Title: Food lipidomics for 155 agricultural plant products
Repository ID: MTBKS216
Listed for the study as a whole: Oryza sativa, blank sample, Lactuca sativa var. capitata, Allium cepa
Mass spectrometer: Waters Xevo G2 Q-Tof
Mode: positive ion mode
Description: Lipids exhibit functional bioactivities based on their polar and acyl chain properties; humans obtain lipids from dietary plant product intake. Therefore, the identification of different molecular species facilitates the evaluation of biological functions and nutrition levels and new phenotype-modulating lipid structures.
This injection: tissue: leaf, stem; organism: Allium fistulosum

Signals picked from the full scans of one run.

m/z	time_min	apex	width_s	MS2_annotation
1008.840	7.53	2.3e3	12
1092.895	7.54	3.2e3	7
630.580	7.56	6.5e3	5
996.872	7.56	1.7e3	9
1109.925	7.56	1.5e3	7
613.556	7.58	2.3e3	5
671.614	7.58	1.7e3	5
537.441	7.59	3.8e4	10
652.655	7.60	2.2e3	11
880.717	7.60	1.9e3	6
536.436	7.61	4.6e4	23
581.435	7.61	4.9e3	7
553.437	7.61	2.7e3	10
409.384	7.61	2.0e3	6
706.646	7.61	1.7e3	6
535.429	7.62	7.1e3	9
994.857	7.62	5.2e3	11
654.616	7.62	2.9e3	6
553.442	7.62	2.6e3	10
722.716	7.64	1.3e4	6
687.676	7.64	1.7e3	5
868.737	7.66	4.9e4	6	TG 52:6, C55H94O6 [M+NH4]+
909.763	7.66	3.7e3	10
894.753	7.68	1.1e5	6
935.781	7.68	9.0e3	8
909.770	7.68	2.3e3	9
899.703	7.70	1.9e3	6
856.738	7.74	7.9e3	7
971.591	7.76	3.1e3	3
611.553	7.76	1.9e3	7
880.717	7.78	5.7e4	6
994.858	7.78	9.7e3	7
921.749	7.78	8.8e3	6
863.692	7.78	6.9e3	7
890.800	7.78	4.1e3	9
197.081	7.78	3.8e3	6
844.736	7.80	4.0e3	7
706.648	7.80	2.8e3	7
766.648	7.83	5.3e5	7
855.520	7.83	1.8e4	9
749.623	7.83	1.6e4	7
771.603	7.83	6.7e3	7
644.594	7.83	3.5e3	8
807.678	7.83	2.9e3	7
637.648	7.83	2.4e3	5
808.688	7.83	2.4e3	10
780.673	7.83	1.6e3	7
874.799	7.89	1.3e4	8
611.556	7.89	9.2e3	9
629.568	7.89	4.8e3	6
915.828	7.89	4.2e3	8
870.755	7.92	1.1e5	6
911.782	7.92	8.0e3	6
612.556	7.92	4.2e3	11
409.383	7.92	3.4e3	7
839.768	7.92	2.1e3	9
896.770	7.95	1.6e5	6	TG 54:6, C57H98O6 [M+NH4]+
937.795	7.95	9.8e3	7
944.830	7.95	5.0e3	6
901.726	7.95	3.8e3	5
663.663	7.98	3.1e3	9
832.737	7.98	2.6e3	6
966.821	7.98	1.7e3	8
858.754	8.01	5.7e3	6
680.691	8.01	4.3e3	6
658.613	8.04	3.1e3	5
820.739	8.04	2.2e3	7
924.809	8.04	1.6e3	6
852.796	8.05	1.6e3	6
922.787	8.06	1.1e4	4
884.771	8.07	5.3e3	7
409.384	8.12	1.6e3	4
808.740	8.12	1.6e3	4
682.649	8.12	8.8e3	5
773.524	8.12	1.8e3	2
708.673	8.13	1.5e3	4
773.515	8.13	1.8e3	5
537.437	8.13	1.6e3	4
846.754	8.17	1.2e4	6	TG 50:3, C53H96O6 [M+NH4]+
966.828	8.17	3.7e3	6
887.775	8.17	1.9e3	6
872.770	8.20	1.5e5	6
913.797	8.20	1.2e4	8
877.726	8.20	5.8e3	6
893.707	8.20	2.0e3	6
988.855	8.20	1.7e3	7
913.800	8.22	1.2e4	5
898.787	8.25	4.4e4	6	TG 54:5, C57H100O6 [M+NH4]+
901.811	8.25	1.8e3	9
939.813	8.26	4.3e3	6
834.754	8.26	2.0e3	7
903.745	8.28	1.8e3	5
942.846	8.28	1.7e3	7
611.549	8.31	2.2e3	7
943.861	8.32	2.1e3	7
924.798	8.34	1.1e4	5	C59H106NO6+
822.750	8.36	1.6e3	3
822.757	8.37	2.3e3	3
887.786	8.37	2.2e3	8
822.752	8.39	2.0e3	3
1036.887	8.39	2.4e3	3
994.857	8.40	1.1e4	5
886.784	8.40	3.6e3	8
1035.882	8.40	2.1e3	3
749.620	8.40	2.1e3	6
708.725	8.42	1.9e3	4
708.717	8.43	2.3e3	7
890.804	8.45	3.8e3	6
848.767	8.47	3.6e4	6	TG 50:2, C53H98O6 [M+NH4]+
889.795	8.47	4.2e3	6
924.807	8.50	2.1e3	6
874.783	8.51	1.8e4	6	TG 52:3, C55H100O6 [M+NH4]+
915.818	8.53	2.2e3	5
1035.892	8.58	1.8e3	4
664.600	8.59	4.0e3	7
369.351	8.59	3.0e3	5
994.857	8.61	6.6e3	6
941.823	8.62	2.6e3	6
900.799	8.63	1.8e4	8	C57H106NO6+
690.617	8.64	4.7e3	7
395.366	8.64	2.5e3	7
942.842	8.64	2.3e3	6
704.632	8.69	1.4e4	6
409.383	8.69	1.3e4	6
862.786	8.69	1.9e3	5
736.760	8.70	1.6e3	4
950.828	8.73	4.0e3	5
951.836	8.74	2.7e3	3
953.835	8.74	1.7e3	5
824.768	8.74	2.4e3	5
952.836	8.75	2.6e3	4
391.284	8.75	1.9e3	24
964.809	8.76	2.9e3	3
965.816	8.77	2.3e3	10
994.861	8.77	1.6e3	4
926.815	8.79	8.2e3	5
850.784	8.79	3.9e3	6
383.370	8.80	1.6e3	3
964.812	8.83	4.0e3	8
704.633	8.84	4.0e3	6
878.804	8.84	1.9e3	8
1024.877	8.85	1.5e3	3
705.632	8.88	1.7e3	1
791.748	8.88	2.8e3	13
876.799	8.89	8.7e3	8
718.648	8.90	9.8e3	6
423.399	8.90	7.6e3	6
877.803	8.91	4.9e3	9
666.615	8.93	1.2e4	6	CE 18:2, C45H76O2 [M+NH4]+
369.351	8.93	1.2e4	7
802.743	8.93	2.0e3	6
397.383	8.95	1.6e4	7
667.617	8.95	6.0e3	5
902.814	8.95	3.3e3	9
692.633	8.97	3.5e4	8	C47H82NO2+
952.833	8.97	2.2e3	7
1367.240	8.97	1.6e3	6
395.367	8.98	6.4e3	9
790.743	8.98	5.6e3	13
545.508	9.00	5.0e3	9
409.382	9.03	1.9e4	7
706.649	9.03	1.3e4	7	C48H84NO2+
203.182	9.03	1.6e3	6
707.651	9.05	6.9e3	11
391.284	9.05	1.8e3	39
928.832	9.11	1.1e4	5	C59H110NO6+
978.861	9.15	2.7e4	6
1019.894	9.15	4.2e3	5
680.631	9.15	3.3e3	8
1020.888	9.15	3.3e3	7
1067.739	9.15	1.9e3	6
383.367	9.17	3.4e3	6
830.773	9.20	8.7e3	6
1034.876	9.21	4.5e3	3
1033.865	9.21	4.1e3	8
992.842	9.23	3.4e4	9
747.610	9.24	2.7e3	10
993.845	9.25	2.4e4	10
423.398	9.27	1.3e4	6
720.663	9.27	1.1e4	7
954.846	9.27	6.2e3	6
878.813	9.27	4.2e3	7
1371.259	9.32	8.0e3	10
694.648	9.34	6.7e4	7	C47H84NO2+
397.382	9.34	5.2e4	7	C29H49+
735.670	9.36	2.1e3	9
904.833	9.37	2.6e3	11
830.776	9.43	3.4e4	6
871.809	9.43	3.8e3	7
919.650	9.44	2.5e3	7
968.874	9.52	1.7e3	5
411.396	9.55	1.8e3	2
411.401	9.56	1.7e3	7
956.869	9.57	6.2e3	5
957.874	9.58	4.2e3	5
1006.886	9.59	1.6e3	2
1006.904	9.61	1.6e3	4
856.789	9.62	2.1e3	3
856.795	9.63	2.3e3	3
949.693	9.67	2.0e3	4
1020.878	9.68	5.4e3	9
947.680	9.68	2.6e3	6
858.809	9.71	3.5e4	6
900.837	9.71	3.6e3	5
899.838	9.71	3.5e3	6
908.824	9.72	3.2e3	6
950.681	9.72	1.9e3	6
982.880	9.76	3.4e3	5
391.282	9.79	1.8e3	19
638.681	9.81	3.7e3	5
970.882	9.81	2.3e3	5
639.687	9.82	2.2e3	5
397.383	9.83	6.5e3	6
910.837	9.83	1.9e3	6
898.838	9.89	1.1e4	8
932.873	9.89	2.2e3	6
872.819	9.89	1.7e3	10
858.806	9.91	2.4e5	7
899.836	9.91	2.1e4	8
949.678	9.91	1.2e4	8
613.571	9.91	8.5e3	7
863.761	9.91	6.0e3	7
630.597	9.91	4.5e3	8
947.680	9.94	1.0e4	9
796.787	9.99	1.9e3	6
834.827	10.05	3.0e3	5
1060.003	10.05	2.2e3	5
911.843	10.05	3.2e3	5
984.897	10.06	3.9e3	6
910.839	10.07	3.8e3	5
985.898	10.07	2.7e3	5
1059.002	10.07	2.1e3	6
391.283	10.11	1.6e3	21
391.279	10.14	1.6e3	3
836.821	10.20	3.7e3	5
886.837	10.20	6.3e3	6
976.894	10.20	1.7e3	5
950.833	10.21	4.6e3	5
951.835	10.23	3.6e3	4
666.712	10.34	2.8e3	7
960.889	10.35	1.7e3	5
960.908	10.36	1.6e3	7
967.889	10.38	2.5e3	5
1017.742	10.38	1.9e3	7
926.870	10.39	3.1e4	6
968.904	10.41	1.8e3	8
886.837	10.42	4.6e4	7
977.708	10.42	3.6e3	8
975.711	10.42	3.0e3	7
613.577	10.42	1.7e3	4
912.848	10.43	2.8e3	6
391.282	10.51	1.6e3	16
864.875	10.52	1.7e3	4
862.858	10.54	9.4e3	5
978.903	10.57	1.7e3	5
966.900	10.61	2.3e3	5
926.868	10.67	4.2e3	6
864.852	10.69	1.1e4	6
1127.062	10.71	2.6e3	5
978.863	10.73	4.3e3	7
956.907	10.88	2.2e3	4
954.902	10.90	6.7e3	5
694.743	10.91	1.9e3	6
391.284	10.91	1.9e3	24
914.869	10.93	2.0e3	3
391.284	10.99	2.0e3	12
890.886	11.05	7.4e3	6
892.894	11.05	1.5e3	7
891.890	11.06	4.5e3	5
994.928	11.11	3.2e3	6
891.879	11.14	2.3e3	1
892.882	11.24	2.1e3	5
391.284	11.34	1.9e3	53
932.917	11.48	2.0e3	4
391.285	12.52	1.7e3	32
147.931	12.84	1.6e3	9
144.982	13.32	4.1e3	36
146.981	13.39	2.1e3	27
